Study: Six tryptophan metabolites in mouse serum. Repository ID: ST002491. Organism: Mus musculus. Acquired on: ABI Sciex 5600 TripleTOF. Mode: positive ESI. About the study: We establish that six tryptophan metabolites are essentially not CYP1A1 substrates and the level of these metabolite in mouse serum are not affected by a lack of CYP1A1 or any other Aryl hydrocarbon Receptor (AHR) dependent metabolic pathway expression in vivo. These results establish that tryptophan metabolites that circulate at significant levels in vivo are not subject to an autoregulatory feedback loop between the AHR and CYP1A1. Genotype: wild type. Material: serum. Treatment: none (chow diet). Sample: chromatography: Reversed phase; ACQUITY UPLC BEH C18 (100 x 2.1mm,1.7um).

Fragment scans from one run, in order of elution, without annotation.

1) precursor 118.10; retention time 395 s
up to 15%: 55.9349, 65.0371, 90.0425. 15 to 50%: 59.0724, 71.9287, 89.9402, 91.0551. over 50%: 58.0643, 72.9367.

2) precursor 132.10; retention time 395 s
up to 15%: 51.0223, 55.9336, 62.9297, 65.0397, 73.9349, 77.0369, 79.0523, 86.0970, 90.9435, 90.9752, 91.0532, 93.0583, 105.0649, 105.0754. 15 to 50%: 72.9367, 89.0341, 90.0452, 103.0534. over 50%: 90.9009, 115.0545, 117.0553, 130.0637.

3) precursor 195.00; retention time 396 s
15 to 50%: 121.0647, 163.0658. over 50%: 136.0442, 177.0987.

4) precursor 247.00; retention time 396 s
15 to 50%: 113.0593, 145.0852, 146.0619. over 50%: 220.1058, 229.0706, 229.0898.

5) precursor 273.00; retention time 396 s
15 to 50%: 153.0004, 179.0332, 184.0149, 205.0777. over 50%: 120.9707, 150.9817, 196.9891, 237.1489.

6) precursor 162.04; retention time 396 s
up to 15%: 77.0367, 91.0537, 93.0637, 116.0703, 144.0633. 15 to 50%: 73.0274, 103.0527. over 50%: 120.0803.

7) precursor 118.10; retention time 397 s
up to 15%: 55.9322, 57.8924, 76.9316, 90.0384. 15 to 50%: 59.0735, 71.9294, 89.9400, 91.0548. over 50%: 58.0644, 72.9368.

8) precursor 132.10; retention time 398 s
up to 15%: 77.0387, 86.0929, 113.9539, 114.9603, 117.0535, 130.0642. 15 to 50%: 55.9354, 62.9288, 71.9288, 72.9319, 73.9380, 89.9394, 90.9422. over 50%: 90.9019.

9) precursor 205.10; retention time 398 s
up to 15%: 77.0411, 79.0555, 91.0571, 103.0547, 105.0722, 115.0550, 118.0639, 119.0771, 130.9266, 131.0663, 142.0676, 146.0583, 149.0771, 159.0595, 160.0755, 163.0260, 171.9547, 178.0827, 187.0303, 188.0662. 15 to 50%: 117.0571, 132.0809, 144.0791, 159.0926. over 50%: 130.0632.

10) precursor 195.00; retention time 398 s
up to 15%: 55.0543, 97.0664, 153.0858. 15 to 50%: 108.0430, 121.0634, 135.0473, 153.9051. over 50%: 163.0766.

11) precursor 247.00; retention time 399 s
15 to 50%: 148.0551, 148.9926. over 50%: 229.1462.

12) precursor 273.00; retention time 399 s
up to 15%: 77.0377, 95.0461, 117.0723, 123.0779, 179.0400, 227.0676. 15 to 50%: 151.0413, 153.0135, 167.0343, 179.0280, 196.0226, 199.0780, 255.0817, 255.1550. over 50%: 107.0469, 123.0452, 255.0621.

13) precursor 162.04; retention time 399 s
up to 15%: 57.9347, 70.0642, 70.0697, 72.0395, 72.9378, 77.0316, 89.0429, 91.0600, 97.9733, 99.9674, 134.0724. 15 to 50%: 103.0534, 116.0694, 120.0796. over 50%: 73.0279.

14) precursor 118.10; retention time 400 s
up to 15%: 56.9414, 56.9638, 76.9319, 89.9374, 91.0531. 15 to 50%: 55.9345, 59.0730, 71.9292. over 50%: 58.0652, 72.9373.

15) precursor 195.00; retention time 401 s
up to 15%: 107.0821, 152.0625. 15 to 50%: 135.1172. over 50%: 121.0633, 163.0730.

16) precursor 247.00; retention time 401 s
15 to 50%: 124.0848. over 50%: 130.0593, 229.0803, 229.1423.

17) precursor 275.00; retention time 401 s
up to 15%: 132.9796, 150.9809, 152.9786. 15 to 50%: 57.9361, 127.0036, 156.9763, 173.0059, 174.9890, 181.0105, 196.9995, 198.9847, 217.0065, 239.0767, 245.0258, 257.1752. over 50%: 98.9723, 122.9732, 199.0283, 216.9980, 257.0654.

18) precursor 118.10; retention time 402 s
up to 15%: 71.9366, 72.0795, 76.9302. 15 to 50%: 55.9340, 59.0718, 71.9276, 89.9409. over 50%: 58.0647, 72.9363.

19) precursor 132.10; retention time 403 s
up to 15%: 55.9332, 56.9335, 62.9284, 71.9296, 72.9305, 73.9368, 113.9656, 130.0684. 15 to 50%: 72.9373, 89.9356, 90.9388. over 50%: 90.9017.

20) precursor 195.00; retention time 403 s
up to 15%: 77.0379. 15 to 50%: 107.0523, 121.0650, 136.0480, 151.0783, 177.0860. over 50%: 163.0755.

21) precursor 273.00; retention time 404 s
up to 15%: 95.0840, 107.0457, 128.9856, 151.9845. 15 to 50%: 105.0868, 120.9710, 123.0400, 171.0107, 181.0149, 183.0295, 187.8745, 189.0119, 196.8592, 197.0011. over 50%: 196.9880, 215.0012.

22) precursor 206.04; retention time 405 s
15 to 50%: 117.0595, 130.0730, 142.0678, 143.0757, 145.0716, 160.0936, 189.0710. over 50%: 115.0531, 118.0646, 130.0648, 146.0608, 147.0632, 160.0745.

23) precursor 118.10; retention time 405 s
up to 15%: 76.9288. 15 to 50%: 55.9340, 59.0727, 71.9280, 89.9403. over 50%: 58.0646, 72.9363.

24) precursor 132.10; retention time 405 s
up to 15%: 55.9329, 56.9324, 77.0397, 90.0473, 90.9377, 103.9510, 113.9541, 117.0549. 15 to 50%: 62.9286, 71.9274, 73.9375, 89.9432. over 50%: 72.9341, 90.9032.

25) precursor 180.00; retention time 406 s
over 50%: 130.0722.

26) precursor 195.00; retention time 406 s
up to 15%: 55.9330, 135.0426, 136.0442. 15 to 50%: 145.0217, 149.0652, 163.0739. over 50%: 177.0519.

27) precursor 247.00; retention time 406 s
up to 15%: 115.0533, 117.0550, 142.0645, 143.0707, 144.0799, 160.0752, 169.0755, 183.0891, 184.0734, 187.0855. 15 to 50%: 118.0638, 130.0639, 132.0800, 170.0595, 205.0968, 229.0957. over 50%: 146.0588, 159.0907, 188.0692, 201.1015.

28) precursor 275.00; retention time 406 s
15 to 50%: 125.0907, 229.1602. over 50%: 115.0522, 171.0970.

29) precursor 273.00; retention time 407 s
up to 15%: 81.0446, 91.0533. 15 to 50%: 69.0678, 140.9931, 171.0804. over 50%: 128.9846, 183.0451, 215.0287, 227.0396, 255.0796.

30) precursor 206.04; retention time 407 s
up to 15%: 116.0568, 130.0755, 171.0650. 15 to 50%: 119.0661, 130.0707, 131.0756, 133.0766, 133.0880, 144.0721, 146.9317, 147.0726. over 50%: 118.0628, 145.0843, 146.0596, 147.0625, 160.0948, 189.0736.

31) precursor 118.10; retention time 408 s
up to 15%: 59.9298, 65.0398, 76.9363, 89.9364, 89.9434. 15 to 50%: 55.9336, 59.0731, 71.9275. over 50%: 58.0650, 72.9367.

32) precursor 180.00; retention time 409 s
over 50%: 116.0576.

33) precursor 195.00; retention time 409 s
up to 15%: 121.0679, 129.0689, 177.0887. 15 to 50%: 77.0428, 120.0562, 135.0406, 136.1020. over 50%: 149.0616, 149.0897, 163.0741, 177.0445.

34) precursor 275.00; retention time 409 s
up to 15%: 130.0715. 15 to 50%: 127.8650, 173.9572, 215.8206, 257.2184. over 50%: 175.0825.

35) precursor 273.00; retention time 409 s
over 50%: 211.0508, 227.1394.

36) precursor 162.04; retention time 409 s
up to 15%: 55.9362, 89.0435, 98.9625, 98.9686, 116.0591, 116.0872, 144.0619. 15 to 50%: 70.0666, 116.0718. over 50%: 73.0285.

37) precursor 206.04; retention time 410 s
15 to 50%: 117.0581, 118.0621, 119.0673, 130.0626, 145.0905, 146.0570, 147.0592. over 50%: 189.0746.

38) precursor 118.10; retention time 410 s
up to 15%: 76.9345, 100.9380. 15 to 50%: 55.9342, 59.0734, 71.9289, 89.9417. over 50%: 58.0652, 72.9366.

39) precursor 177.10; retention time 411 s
up to 15%: 65.0370, 107.0807, 117.9302, 117.9432, 131.0901, 158.9652. 15 to 50%: 55.9333, 96.9603, 121.0301, 149.1024, 159.0697. over 50%: 72.9369, 149.0216.

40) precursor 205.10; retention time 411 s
up to 15%: 55.9346, 72.9367, 77.0354, 79.0524, 105.0708, 144.0967, 205.0972. 15 to 50%: 91.0523, 115.0530, 117.0571, 129.0729, 130.0650, 159.0822. over 50%: 118.0695, 132.0785, 146.0602, 188.0687.
